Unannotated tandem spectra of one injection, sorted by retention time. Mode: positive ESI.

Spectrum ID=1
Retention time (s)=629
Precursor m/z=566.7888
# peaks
113.126 / 34; 122.136 / 32; 124.123 / 42; 149.067 / 54; 196.249 / 32
205.149 / 37; 212.260 / 34; 284.055 / 31; 431.059 / 35; 478.681 / 37
493.737 / 33; 506.741 / 33; 510.710 / 100; 510.756 / 42; 511.725 / 40
520.742 / 73; 550.981 / 33; 564.772 / 43

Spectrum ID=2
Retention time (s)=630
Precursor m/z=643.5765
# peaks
113.107 / 19; 124.122 / 17; 147.154 / 19; 212.158 / 16; 227.018 / 19
265.248 / 17; 283.261 / 16; 285.800 / 17; 386.335 / 17; 510.718 / 20
510.792 / 16; 540.614 / 16; 576.662 / 32; 577.662 / 21; 628.808 / 17
640.719 / 23; 641.779 / 20; 643.578 / 100

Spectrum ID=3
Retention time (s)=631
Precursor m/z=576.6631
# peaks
124.120 / 3; 132.140 / 3; 133.124 / 3; 173.162 / 4; 208.188 / 4
219.268 / 5; 333.174 / 4; 448.496 / 4; 451.960 / 4; 467.462 / 3
492.690 / 4; 518.516 / 4; 520.728 / 4; 529.493 / 3; 529.588 / 3
538.746 / 4; 573.644 / 4; 576.666 / 100

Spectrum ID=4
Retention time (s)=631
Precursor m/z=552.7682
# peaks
169.056 / 34; 185.142 / 33; 203.168 / 31; 211.264 / 45; 224.941 / 31
241.287 / 32; 258.156 / 39; 464.650 / 63; 492.697 / 33; 493.697 / 38
506.711 / 47; 509.740 / 33; 510.814 / 31; 520.734 / 78; 520.760 / 61
538.955 / 31; 550.785 / 100; 552.764 / 88

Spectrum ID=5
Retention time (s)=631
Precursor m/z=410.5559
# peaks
51.043 / 32; 114.122 / 32; 141.172 / 29; 158.198 / 33; 165.142 / 45
165.177 / 32; 167.099 / 30; 172.224 / 36; 184.229 / 28; 200.256 / 33
223.200 / 27; 241.275 / 42; 324.365 / 32; 350.248 / 29; 355.327 / 35
377.445 / 28; 386.146 / 37; 408.445 / 100

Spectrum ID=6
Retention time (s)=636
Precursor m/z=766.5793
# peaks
115.037 / 15; 168.061 / 11; 177.003 / 12; 184.073 / 10; 184.110 / 11
213.008 / 9; 253.065 / 11; 325.287 / 12; 367.281 / 7; 399.254 / 14
425.259 / 10; 438.503 / 8; 496.341 / 13; 584.409 / 8; 633.510 / 8
764.333 / 11; 764.515 / 8; 766.575 / 100

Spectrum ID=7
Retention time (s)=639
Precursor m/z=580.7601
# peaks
111.113 / 20; 125.164 / 20; 137.164 / 20; 151.180 / 21; 155.177 / 24
170.155 / 23; 207.256 / 20; 305.364 / 20; 492.655 / 100; 494.658 / 31
520.695 / 32; 521.691 / 42; 525.679 / 20; 537.500 / 19; 577.648 / 22
578.559 / 23; 578.635 / 20; 580.758 / 37

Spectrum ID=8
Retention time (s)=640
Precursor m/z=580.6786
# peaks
118.134 / 14; 177.129 / 11; 254.302 / 92; 255.302 / 14; 268.322 / 15
282.334 / 100; 283.334 / 23; 296.351 / 16; 492.585 / 36; 493.575 / 13
520.608 / 32; 521.622 / 18; 534.469 / 11; 539.628 / 13; 577.544 / 11
578.490 / 16; 578.681 / 14; 580.680 / 13

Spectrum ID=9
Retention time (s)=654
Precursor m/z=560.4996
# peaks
97.070 / 5; 119.054 / 4; 124.085 / 6; 125.075 / 5; 139.084 / 6
152.147 / 5; 174.158 / 6; 216.135 / 5; 250.220 / 5; 263.146 / 5
284.295 / 7; 321.247 / 5; 467.358 / 5; 530.641 / 5; 557.475 / 6
558.437 / 6; 558.551 / 5; 560.500 / 100

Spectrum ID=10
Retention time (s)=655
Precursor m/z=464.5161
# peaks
95.087 / 7; 127.077 / 9; 136.087 / 8; 163.091 / 6; 184.977 / 7
209.170 / 8; 242.281 / 16; 243.279 / 8; 263.072 / 6; 268.249 / 8
416.284 / 8; 424.450 / 69; 425.455 / 17; 426.458 / 7; 428.371 / 7
445.355 / 7; 462.456 / 7; 464.515 / 100

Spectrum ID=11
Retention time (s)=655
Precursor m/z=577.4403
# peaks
125.097 / 14; 149.025 / 19; 177.119 / 15; 193.123 / 17; 202.095 / 14
254.284 / 47; 282.315 / 100; 283.319 / 20; 296.331 / 30; 365.262 / 30
408.461 / 14; 434.325 / 15; 492.546 / 33; 520.577 / 39; 521.572 / 16
521.604 / 15; 575.462 / 19; 577.439 / 49

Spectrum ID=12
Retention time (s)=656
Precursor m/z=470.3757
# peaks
164.195 / 6; 166.095 / 6; 198.183 / 6; 217.162 / 7; 266.176 / 6
286.304 / 6; 311.269 / 6; 393.128 / 6; 409.421 / 9; 424.447 / 29
425.053 / 6; 425.448 / 10; 426.458 / 8; 466.266 / 6; 467.542 / 13
468.393 / 6; 468.532 / 15; 470.375 / 100

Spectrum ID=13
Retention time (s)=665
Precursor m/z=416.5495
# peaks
70.100 / 76; 107.121 / 73; 109.110 / 92; 130.124 / 59; 186.176 / 85
211.194 / 85; 213.181 / 100; 245.303 / 71; 282.297 / 73; 290.364 / 59
300.254 / 86; 309.274 / 71; 320.400 / 68; 373.416 / 95; 387.155 / 63
406.468 / 68; 414.423 / 85; 414.492 / 66

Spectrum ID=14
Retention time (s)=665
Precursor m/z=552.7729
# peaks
114.125 / 24; 133.126 / 29; 155.119 / 29; 237.880 / 23; 283.348 / 47
299.345 / 23; 311.388 / 60; 327.384 / 22; 464.658 / 100; 466.678 / 38
483.677 / 35; 492.709 / 61; 498.777 / 25; 506.724 / 28; 510.715 / 25
534.723 / 26; 550.780 / 30; 552.774 / 74

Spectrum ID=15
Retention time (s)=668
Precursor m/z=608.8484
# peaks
125.128 / 46; 147.156 / 37; 200.230 / 47; 239.216 / 35; 248.161 / 34
283.345 / 40; 319.377 / 36; 351.386 / 38; 354.939 / 38; 355.170 / 33
363.386 / 34; 387.469 / 34; 492.703 / 65; 520.732 / 100; 538.749 / 36
554.745 / 39; 606.880 / 34; 608.857 / 72

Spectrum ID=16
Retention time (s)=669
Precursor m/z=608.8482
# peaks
95.119 / 37; 98.134 / 33; 124.129 / 24; 195.818 / 28; 212.222 / 24
221.014 / 23; 281.807 / 24; 285.096 / 25; 453.657 / 25; 492.695 / 40
510.716 / 33; 520.736 / 100; 521.823 / 27; 538.755 / 37; 539.754 / 24
565.655 / 24; 606.737 / 48; 608.844 / 58

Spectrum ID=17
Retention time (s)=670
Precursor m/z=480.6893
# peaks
109.142 / 8; 110.137 / 8; 124.129 / 10; 125.092 / 7; 133.142 / 7
137.171 / 6; 221.185 / 7; 238.280 / 6; 341.181 / 7; 342.740 / 7
426.476 / 6; 434.263 / 6; 437.400 / 7; 463.212 / 6; 477.700 / 7
478.569 / 7; 478.673 / 20; 480.687 / 100

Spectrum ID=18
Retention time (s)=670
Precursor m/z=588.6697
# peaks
98.914 / 9; 155.078 / 9; 159.007 / 7; 175.158 / 8; 209.140 / 9
284.355 / 9; 296.237 / 10; 307.361 / 9; 331.356 / 7; 347.397 / 8
365.335 / 8; 425.520 / 8; 521.645 / 8; 541.575 / 10; 553.610 / 8
572.783 / 9; 586.747 / 10; 588.670 / 100

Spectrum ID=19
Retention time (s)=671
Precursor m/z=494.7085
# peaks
97.128 / 12; 109.134 / 14; 110.139 / 14; 123.159 / 10; 134.135 / 13
137.173 / 12; 145.163 / 11; 185.792 / 15; 189.211 / 11; 200.255 / 10
233.155 / 10; 288.349 / 10; 315.007 / 18; 486.842 / 11; 492.688 / 100
492.752 / 11; 492.791 / 16; 494.707 / 37

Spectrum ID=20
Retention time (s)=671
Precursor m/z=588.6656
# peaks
84.100 / 7; 156.179 / 10; 193.213 / 11; 223.194 / 9; 255.304 / 10
268.201 / 10; 332.349 / 8; 333.327 / 9; 333.360 / 8; 335.377 / 9
336.328 / 7; 343.324 / 8; 485.570 / 8; 555.060 / 8; 572.682 / 7
585.715 / 9; 586.730 / 8; 588.666 / 100

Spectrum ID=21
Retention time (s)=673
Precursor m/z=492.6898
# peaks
109.129 / 12; 126.139 / 20; 161.172 / 13; 171.173 / 11; 188.173 / 11
213.175 / 17; 257.028 / 13; 270.220 / 12; 336.324 / 12; 363.420 / 14
370.443 / 13; 431.473 / 17; 439.788 / 12; 489.681 / 13; 490.455 / 15
490.501 / 13; 490.674 / 76; 492.690 / 100

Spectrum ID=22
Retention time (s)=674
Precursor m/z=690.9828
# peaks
124.122 / 29; 244.129 / 12; 269.321 / 15; 283.202 / 15; 291.285 / 12
330.367 / 12; 383.309 / 12; 464.532 / 13; 466.685 / 12; 467.667 / 19
513.604 / 12; 517.654 / 12; 540.683 / 12; 591.771 / 15; 632.657 / 12
687.724 / 13; 688.638 / 12; 690.985 / 100

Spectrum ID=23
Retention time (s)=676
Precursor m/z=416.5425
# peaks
119.121 / 94; 123.116 / 74; 124.122 / 80; 125.096 / 59; 181.170 / 100
191.156 / 62; 215.173 / 83; 249.177 / 55; 257.168 / 64; 275.212 / 44
294.319 / 52; 305.779 / 65; 313.285 / 97; 359.337 / 91; 368.164 / 55
369.371 / 91; 371.337 / 62; 414.407 / 53

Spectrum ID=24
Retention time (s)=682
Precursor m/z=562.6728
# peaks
110.140 / 5; 122.122 / 6; 124.124 / 7; 125.106 / 6; 132.140 / 5
137.176 / 6; 142.159 / 6; 153.185 / 5; 155.148 / 5; 176.202 / 5
286.231 / 6; 417.314 / 5; 474.522 / 5; 520.722 / 6; 559.711 / 7
560.489 / 5; 560.669 / 10; 562.674 / 100

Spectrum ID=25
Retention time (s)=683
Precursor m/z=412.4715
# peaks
53.037 / 4; 84.073 / 3; 125.166 / 2; 133.101 / 3; 137.131 / 3
140.182 / 3; 158.196 / 4; 161.170 / 3; 165.172 / 3; 179.156 / 3
203.160 / 3; 226.282 / 3; 243.205 / 3; 264.331 / 3; 280.093 / 3
313.282 / 3; 373.298 / 2; 412.472 / 100

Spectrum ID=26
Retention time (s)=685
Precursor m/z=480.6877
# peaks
97.130 / 2; 136.089 / 1; 144.146 / 2; 170.168 / 2; 197.171 / 2
223.128 / 2; 231.151 / 2; 297.078 / 2; 302.157 / 1; 308.364 / 3
333.936 / 1; 411.386 / 2; 422.664 / 2; 440.367 / 2; 457.825 / 2
478.454 / 2; 478.667 / 11; 480.688 / 100

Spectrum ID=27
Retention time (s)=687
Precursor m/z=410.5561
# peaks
109.133 / 10; 110.127 / 11; 124.127 / 11; 126.131 / 15; 149.065 / 18
149.138 / 11; 158.200 / 100; 159.206 / 35; 172.221 / 30; 181.233 / 10
183.143 / 12; 184.135 / 24; 186.241 / 33; 200.255 / 11; 320.233 / 16
355.777 / 11; 367.352 / 10; 371.034 / 14

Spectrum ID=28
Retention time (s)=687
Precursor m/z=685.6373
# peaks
149.089 / 23; 225.111 / 17; 226.112 / 15; 227.109 / 18; 239.166 / 44
240.168 / 18; 341.119 / 29; 355.172 / 100; 356.178 / 18; 357.175 / 28
359.133 / 74; 360.131 / 26; 361.133 / 22; 373.186 / 17; 429.214 / 38
430.212 / 44; 431.210 / 20; 685.634 / 59

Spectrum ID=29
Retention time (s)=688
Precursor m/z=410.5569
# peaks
96.118 / 7; 98.127 / 10; 138.107 / 10; 140.180 / 8; 147.871 / 8
158.202 / 100; 159.202 / 11; 172.217 / 9; 213.153 / 13; 217.248 / 7
228.225 / 10; 230.215 / 8; 241.282 / 10; 247.279 / 7; 272.295 / 7
302.015 / 8; 351.270 / 7; 391.428 / 7

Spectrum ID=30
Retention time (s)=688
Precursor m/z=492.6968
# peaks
92.084 / 5; 96.109 / 6; 124.125 / 6; 149.155 / 4; 174.066 / 5
191.205 / 6; 215.123 / 5; 244.971 / 4; 288.347 / 4; 309.304 / 4
327.313 / 4; 347.354 / 5; 366.272 / 4; 443.469 / 5; 464.653 / 5
490.550 / 4; 490.676 / 38; 492.695 / 100

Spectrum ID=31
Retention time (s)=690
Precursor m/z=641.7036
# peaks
117.141 / 16; 283.353 / 25; 287.267 / 12; 316.393 / 14; 359.353 / 16
466.656 / 13; 492.727 / 11; 510.715 / 12; 520.730 / 12; 522.756 / 11
523.769 / 13; 574.683 / 24; 574.764 / 12; 575.386 / 12; 575.682 / 15
638.587 / 12; 638.749 / 12; 641.700 / 100

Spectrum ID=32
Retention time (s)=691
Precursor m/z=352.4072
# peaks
95.046 / 8; 113.065 / 5; 135.047 / 9; 139.115 / 6; 140.093 / 5
159.163 / 5; 196.171 / 7; 216.264 / 6; 228.754 / 6; 248.782 / 5
271.216 / 7; 293.222 / 5; 293.297 / 6; 300.707 / 8; 330.804 / 6
336.010 / 5; 350.286 / 5; 352.410 / 100

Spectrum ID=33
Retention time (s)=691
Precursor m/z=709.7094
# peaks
118.123 / 9; 121.022 / 10; 149.029 / 9; 166.151 / 10; 205.163 / 10
221.174 / 11; 306.381 / 11; 466.671 / 20; 467.682 / 10; 510.711 / 17
514.936 / 9; 538.752 / 10; 574.684 / 11; 641.703 / 100; 641.810 / 11
642.704 / 28; 643.686 / 10; 707.694 / 11

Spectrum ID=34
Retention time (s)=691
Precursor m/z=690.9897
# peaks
96.953 / 10; 136.105 / 12; 138.128 / 10; 300.159 / 10; 300.376 / 10
309.374 / 11; 315.213 / 10; 352.340 / 10; 367.323 / 12; 401.196 / 11
405.396 / 11; 466.675 / 23; 467.684 / 11; 505.563 / 10; 510.696 / 10
538.748 / 14; 688.969 / 30; 690.992 / 100

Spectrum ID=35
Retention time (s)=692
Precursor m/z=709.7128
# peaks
124.130 / 11; 133.124 / 12; 147.120 / 12; 255.309 / 17; 283.350 / 14
308.277 / 12; 335.402 / 12; 362.344 / 14; 466.676 / 31; 467.681 / 30
510.710 / 23; 551.589 / 12; 607.559 / 17; 641.701 / 100; 642.700 / 28
706.827 / 14; 707.033 / 12; 707.687 / 12

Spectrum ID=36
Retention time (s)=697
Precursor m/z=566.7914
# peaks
91.985 / 31; 109.128 / 27; 173.066 / 30; 177.843 / 28; 226.167 / 30
253.040 / 31; 312.384 / 28; 492.690 / 43; 506.716 / 32; 510.712 / 100
510.807 / 33; 511.718 / 57; 520.737 / 61; 521.745 / 29; 522.751 / 52
564.714 / 32; 564.758 / 55; 566.789 / 69

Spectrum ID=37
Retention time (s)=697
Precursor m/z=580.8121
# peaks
124.871 / 17; 195.185 / 15; 214.948 / 17; 313.373 / 15; 471.035 / 19
492.696 / 100; 493.705 / 43; 494.703 / 17; 510.715 / 31; 518.705 / 17
520.735 / 30; 524.743 / 19; 538.739 / 15; 539.749 / 19; 540.759 / 16
577.783 / 15; 577.821 / 17; 580.817 / 43

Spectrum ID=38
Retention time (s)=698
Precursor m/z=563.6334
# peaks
138.093 / 25; 207.165 / 23; 217.151 / 23; 271.197 / 25; 366.234 / 27
427.284 / 23; 468.755 / 28; 478.572 / 23; 510.715 / 100; 516.674 / 23
520.732 / 47; 521.723 / 24; 525.736 / 31; 546.158 / 24; 547.723 / 27
560.859 / 25; 561.637 / 30; 563.628 / 84

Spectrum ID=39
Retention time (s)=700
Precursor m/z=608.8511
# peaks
163.194 / 50; 166.064 / 50; 184.173 / 55; 196.066 / 49; 209.055 / 64
219.110 / 53; 285.092 / 53; 356.178 / 62; 461.436 / 69; 496.703 / 53
520.738 / 100; 520.797 / 53; 522.743 / 69; 538.851 / 54; 554.762 / 56
592.819 / 86; 605.759 / 65; 608.845 / 60

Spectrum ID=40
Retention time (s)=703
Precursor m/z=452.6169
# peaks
93.098 / 58; 99.074 / 66; 165.194 / 58; 182.209 / 100; 186.238 / 72
207.142 / 51; 252.307 / 58; 287.173 / 56; 295.702 / 49; 333.675 / 76
344.326 / 62; 368.421 / 48; 369.307 / 69; 383.391 / 82; 405.340 / 63
419.975 / 66; 450.298 / 46; 450.543 / 46

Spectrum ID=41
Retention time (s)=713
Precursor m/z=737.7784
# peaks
154.137 / 19; 162.107 / 11; 172.835 / 14; 186.178 / 12; 264.265 / 12
267.263 / 11; 285.273 / 11; 286.174 / 23; 287.197 / 14; 399.980 / 13
452.403 / 13; 452.477 / 100; 453.483 / 54; 466.530 / 35; 467.537 / 19
468.539 / 17; 594.589 / 11; 735.535 / 26

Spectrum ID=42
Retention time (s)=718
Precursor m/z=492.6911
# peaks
133.027 / 3; 133.123 / 2; 135.041 / 2; 155.080 / 3; 200.256 / 2
205.249 / 3; 239.273 / 3; 336.356 / 2; 357.283 / 2; 366.313 / 2
371.303 / 2; 391.184 / 2; 427.410 / 2; 443.807 / 2; 457.880 / 3
464.671 / 2; 490.681 / 4; 492.690 / 100

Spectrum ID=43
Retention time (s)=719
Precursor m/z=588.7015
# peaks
99.071 / 6; 121.134 / 7; 124.126 / 6; 247.227 / 6; 273.228 / 5
315.100 / 6; 315.234 / 5; 319.353 / 7; 322.337 / 8; 335.315 / 6
337.283 / 8; 393.401 / 6; 459.512 / 6; 551.758 / 7; 570.679 / 6
585.677 / 7; 586.747 / 6; 588.703 / 100

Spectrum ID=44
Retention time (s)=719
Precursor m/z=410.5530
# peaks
97.108 / 49; 101.086 / 79; 109.131 / 62; 121.137 / 80; 124.122 / 74
126.005 / 63; 129.169 / 59; 135.120 / 100; 150.070 / 65; 152.123 / 58
183.902 / 58; 201.146 / 67; 209.173 / 46; 230.125 / 53; 269.305 / 73
273.175 / 65; 299.282 / 64; 329.219 / 57

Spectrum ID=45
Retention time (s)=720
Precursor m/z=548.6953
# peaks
121.121 / 48; 124.124 / 100; 125.125 / 40; 138.126 / 42; 163.045 / 55
164.169 / 59; 166.141 / 47; 205.113 / 48; 261.326 / 43; 261.947 / 41
266.111 / 69; 297.291 / 52; 324.661 / 48; 413.393 / 54; 467.688 / 48
482.699 / 54; 530.683 / 70; 546.651 / 45

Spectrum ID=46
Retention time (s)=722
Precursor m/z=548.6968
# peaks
95.112 / 96; 113.136 / 78; 121.137 / 69; 149.061 / 85; 175.194 / 81
223.238 / 72; 247.258 / 75; 253.011 / 88; 257.238 / 92; 278.301 / 74
307.307 / 76; 382.896 / 78; 485.686 / 97; 510.699 / 100; 520.728 / 88
545.599 / 96; 546.575 / 71; 546.753 / 75

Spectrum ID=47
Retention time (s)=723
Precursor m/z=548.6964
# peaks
124.119 / 43; 127.152 / 45; 145.155 / 44; 151.158 / 40; 236.297 / 60
240.039 / 38; 269.236 / 40; 282.700 / 67; 339.290 / 40; 464.676 / 68
477.523 / 50; 499.572 / 40; 520.726 / 56; 530.683 / 43; 534.712 / 45
546.639 / 49; 546.684 / 100; 546.748 / 59

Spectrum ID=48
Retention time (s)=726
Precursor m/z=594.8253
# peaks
115.119 / 9; 133.126 / 9; 177.161 / 9; 187.203 / 9; 195.180 / 10
209.248 / 8; 262.329 / 100; 263.329 / 23; 271.175 / 10; 280.346 / 14
283.350 / 10; 305.051 / 10; 309.343 / 12; 327.335 / 9; 511.727 / 9
538.748 / 12; 591.710 / 10; 592.850 / 13

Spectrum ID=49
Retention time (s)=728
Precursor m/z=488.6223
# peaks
95.116 / 100; 101.086 / 96; 105.096 / 71; 111.079 / 84; 124.120 / 93
136.147 / 80; 150.180 / 81; 155.186 / 76; 165.176 / 71; 175.199 / 71
206.219 / 64; 209.167 / 65; 215.237 / 72; 235.167 / 85; 303.368 / 67
333.297 / 79; 363.389 / 68; 374.463 / 68

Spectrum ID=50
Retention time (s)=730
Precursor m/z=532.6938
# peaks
124.121 / 11; 130.132 / 9; 136.109 / 10; 144.047 / 10; 148.074 / 9
150.077 / 13; 165.135 / 13; 204.241 / 9; 287.354 / 10; 337.044 / 11
476.461 / 11; 478.525 / 11; 485.521 / 13; 489.490 / 10; 518.393 / 9
529.702 / 17; 530.599 / 10; 532.693 / 100

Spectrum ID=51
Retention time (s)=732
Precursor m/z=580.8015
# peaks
121.136 / 26; 135.049 / 24; 146.867 / 20; 239.281 / 22; 251.053 / 27
311.383 / 31; 340.377 / 22; 390.997 / 22; 440.711 / 20; 492.520 / 20
492.687 / 100; 493.685 / 55; 511.703 / 27; 521.723 / 70; 522.452 / 26
536.786 / 22; 577.780 / 37; 578.830 / 26

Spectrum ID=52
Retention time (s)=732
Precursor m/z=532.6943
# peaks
105.022 / 5; 121.138 / 5; 123.078 / 5; 124.121 / 6; 138.076 / 7
163.143 / 5; 177.161 / 5; 260.214 / 5; 267.190 / 5; 291.198 / 5
297.186 / 5; 317.308 / 5; 338.355 / 5; 393.387 / 5; 472.797 / 6
529.699 / 11; 530.690 / 7; 532.695 / 100

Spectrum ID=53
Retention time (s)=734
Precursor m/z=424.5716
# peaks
110.136 / 21; 114.123 / 27; 123.118 / 22; 124.124 / 29; 172.216 / 100
177.175 / 21; 180.224 / 21; 186.235 / 30; 197.139 / 29; 200.251 / 42
201.256 / 20; 269.337 / 22; 289.177 / 23; 289.201 / 30; 349.368 / 24
365.294 / 21; 393.246 / 21; 422.368 / 22

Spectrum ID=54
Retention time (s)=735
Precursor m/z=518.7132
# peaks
109.131 / 9; 124.123 / 13; 125.165 / 10; 134.132 / 10; 135.038 / 8
139.079 / 12; 166.133 / 9; 175.204 / 10; 185.027 / 11; 210.979 / 9
237.021 / 10; 248.315 / 10; 402.789 / 14; 437.218 / 12; 471.520 / 19
478.505 / 9; 516.699 / 13; 518.710 / 100

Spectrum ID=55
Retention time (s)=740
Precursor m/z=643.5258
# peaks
150.086 / 17; 208.122 / 14; 264.272 / 15; 287.327 / 15; 375.240 / 16
376.265 / 14; 425.456 / 13; 466.544 / 15; 492.540 / 23; 508.259 / 13
510.547 / 13; 524.583 / 14; 543.930 / 21; 600.623 / 14; 603.242 / 13
627.625 / 13; 640.561 / 27; 643.529 / 100

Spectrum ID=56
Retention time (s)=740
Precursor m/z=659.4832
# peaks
123.045 / 13; 133.082 / 14; 164.007 / 13; 181.198 / 16; 235.109 / 12
265.273 / 13; 282.311 / 11; 301.214 / 11; 315.200 / 11; 361.348 / 12
481.556 / 13; 484.474 / 12; 489.413 / 11; 521.449 / 13; 540.583 / 12
591.493 / 100; 592.497 / 26; 593.510 / 12

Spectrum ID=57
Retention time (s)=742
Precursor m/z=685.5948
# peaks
164.033 / 15; 309.385 / 14; 311.340 / 11; 327.266 / 13; 339.344 / 11
349.170 / 12; 404.185 / 13; 433.179 / 12; 520.654 / 13; 520.688 / 11
577.608 / 17; 617.598 / 100; 618.605 / 45; 619.010 / 11; 622.011 / 12
682.698 / 27; 683.466 / 14; 683.689 / 25

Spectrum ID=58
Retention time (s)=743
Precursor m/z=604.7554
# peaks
97.132 / 25; 111.151 / 27; 133.123 / 23; 135.158 / 31; 137.172 / 26
149.172 / 23; 175.197 / 24; 203.244 / 31; 265.323 / 45; 341.297 / 23
464.473 / 29; 510.690 / 26; 520.729 / 67; 521.753 / 26; 538.749 / 26
588.739 / 25; 601.773 / 24; 604.756 / 100

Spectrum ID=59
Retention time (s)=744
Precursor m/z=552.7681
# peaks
194.165 / 30; 217.249 / 26; 240.281 / 28; 282.300 / 28; 339.339 / 26
437.536 / 29; 464.655 / 78; 465.655 / 26; 482.667 / 55; 492.690 / 32
507.737 / 35; 510.710 / 51; 520.736 / 57; 521.728 / 53; 534.709 / 48
550.754 / 98; 550.839 / 47; 552.765 / 100

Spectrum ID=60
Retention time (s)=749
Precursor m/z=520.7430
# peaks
56.008 / 15; 80.957 / 9; 95.118 / 11; 121.026 / 10; 124.131 / 15
136.160 / 10; 192.174 / 12; 265.284 / 10; 280.348 / 21; 325.098 / 11
369.361 / 10; 504.670 / 12; 505.667 / 22; 506.724 / 10; 516.748 / 12
518.630 / 10; 518.725 / 82; 520.742 / 100

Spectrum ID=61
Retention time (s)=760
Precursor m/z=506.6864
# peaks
111.145 / 13; 180.175 / 13; 203.779 / 14; 231.210 / 15; 256.324 / 26
327.266 / 16; 328.407 / 16; 351.388 / 14; 359.807 / 15; 371.033 / 14
411.233 / 15; 478.736 / 16; 490.651 / 17; 492.661 / 52; 504.466 / 17
504.531 / 18; 504.671 / 14; 506.683 / 100

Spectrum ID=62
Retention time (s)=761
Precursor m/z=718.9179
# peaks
141.182 / 13; 148.105 / 9; 153.086 / 12; 165.186 / 12; 168.016 / 11
235.153 / 11; 279.205 / 9; 311.828 / 12; 329.349 / 10; 369.418 / 17
561.607 / 14; 572.699 / 13; 591.586 / 11; 641.287 / 11; 715.836 / 11
716.688 / 11; 716.896 / 15; 718.917 / 100

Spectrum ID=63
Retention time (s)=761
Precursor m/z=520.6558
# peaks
121.121 / 21; 137.152 / 11; 177.193 / 11; 197.087 / 10; 264.308 / 10
265.304 / 15; 268.337 / 19; 280.300 / 17; 282.351 / 22; 284.346 / 12
502.570 / 22; 504.589 / 12; 506.608 / 11; 516.613 / 11; 518.375 / 15
518.502 / 11; 518.561 / 11; 520.657 / 100

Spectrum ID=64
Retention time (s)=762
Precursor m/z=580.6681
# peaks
240.285 / 11; 253.787 / 8; 254.296 / 58; 255.301 / 31; 268.314 / 15
282.330 / 100; 283.334 / 32; 298.321 / 10; 464.539 / 9; 478.557 / 7
492.573 / 16; 493.577 / 9; 494.586 / 8; 510.580 / 12; 511.587 / 7
521.610 / 9; 578.651 / 9; 580.667 / 11

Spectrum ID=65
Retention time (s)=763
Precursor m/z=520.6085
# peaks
172.099 / 13; 254.292 / 20; 264.279 / 13; 268.315 / 20; 270.328 / 24
282.331 / 14; 286.323 / 14; 490.693 / 11; 492.565 / 15; 492.594 / 13
502.523 / 15; 503.530 / 20; 504.540 / 21; 505.546 / 11; 506.577 / 21
517.568 / 14; 518.589 / 50; 520.609 / 100

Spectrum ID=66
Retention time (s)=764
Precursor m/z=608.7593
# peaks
156.191 / 27; 264.310 / 44; 267.860 / 29; 267.980 / 28; 280.342 / 27
284.338 / 92; 285.059 / 35; 285.339 / 100; 286.342 / 31; 339.337 / 31
355.099 / 31; 387.994 / 28; 519.650 / 28; 520.654 / 62; 521.667 / 42
522.665 / 40; 538.670 / 32; 608.752 / 76

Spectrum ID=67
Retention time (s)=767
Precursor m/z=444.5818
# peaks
114.147 / 61; 124.137 / 100; 135.055 / 41; 144.160 / 53; 151.195 / 74
166.146 / 79; 200.174 / 96; 219.063 / 41; 228.211 / 84; 252.310 / 63
299.213 / 66; 306.193 / 43; 313.303 / 59; 319.306 / 43; 357.328 / 62
390.944 / 63; 400.328 / 43; 402.343 / 61

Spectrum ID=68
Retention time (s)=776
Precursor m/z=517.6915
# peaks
95.118 / 52; 167.044 / 56; 191.148 / 34; 219.083 / 40; 235.194 / 76
239.190 / 32; 245.188 / 36; 246.176 / 38; 261.184 / 37; 267.239 / 34
280.340 / 100; 299.050 / 30; 330.127 / 44; 458.389 / 34; 473.378 / 34
515.185 / 46; 515.484 / 33; 517.693 / 90

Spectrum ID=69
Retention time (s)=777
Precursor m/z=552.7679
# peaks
119.121 / 33; 149.025 / 27; 158.198 / 28; 163.190 / 30; 167.214 / 36
252.308 / 30; 255.126 / 28; 283.956 / 29; 413.430 / 27; 422.424 / 27
464.653 / 60; 482.660 / 31; 483.682 / 30; 496.690 / 41; 522.731 / 32
532.702 / 30; 550.784 / 63; 552.771 / 100

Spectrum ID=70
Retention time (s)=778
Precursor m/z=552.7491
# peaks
221.206 / 19; 229.181 / 17; 245.144 / 18; 254.254 / 19; 375.194 / 19
466.655 / 17; 495.715 / 20; 504.809 / 19; 506.696 / 31; 520.708 / 21
521.712 / 17; 528.550 / 17; 534.694 / 18; 534.736 / 22; 535.690 / 32
550.769 / 62; 550.860 / 17; 552.747 / 100

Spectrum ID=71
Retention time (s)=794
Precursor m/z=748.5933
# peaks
135.004 / 5; 145.886 / 6; 163.057 / 5; 168.065 / 7; 184.073 / 100
185.075 / 14; 186.075 / 10; 204.091 / 7; 252.269 / 5; 264.266 / 8
270.979 / 5; 366.913 / 7; 549.196 / 5; 564.534 / 6; 605.563 / 7
605.662 / 7; 606.550 / 6; 748.593 / 10

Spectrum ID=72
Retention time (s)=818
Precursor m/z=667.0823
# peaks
117.990 / 9; 250.943 / 10; 310.959 / 9; 314.967 / 9; 412.910 / 8
422.657 / 8; 428.999 / 12; 474.040 / 12; 483.150 / 12; 504.748 / 8
530.844 / 10; 541.000 / 10; 559.854 / 13; 562.072 / 9; 593.019 / 9
605.236 / 9; 622.031 / 100; 623.035 / 12

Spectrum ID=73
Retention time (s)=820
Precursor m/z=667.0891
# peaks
349.012 / 9; 387.100 / 10; 417.857 / 9; 434.819 / 9; 474.044 / 9
477.986 / 9; 494.709 / 14; 505.337 / 11; 512.314 / 13; 518.972 / 11
522.960 / 13; 527.844 / 9; 541.893 / 12; 550.771 / 10; 621.868 / 9
621.927 / 9; 622.029 / 100; 622.170 / 9

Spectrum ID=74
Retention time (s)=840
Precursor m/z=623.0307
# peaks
294.872 / 18; 330.247 / 15; 330.926 / 17; 358.828 / 16; 373.982 / 22
393.970 / 15; 434.839 / 19; 455.998 / 14; 476.004 / 17; 478.042 / 15
482.931 / 16; 494.024 / 15; 503.092 / 15; 540.009 / 67; 543.022 / 18
558.015 / 33; 620.797 / 26; 623.034 / 100

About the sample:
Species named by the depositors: Pseudomonas aeruginosa group
MS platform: maXis
Setting: pH 6
Material: sputum culture in artificial CF medium
Project: WinCF pH Experiments
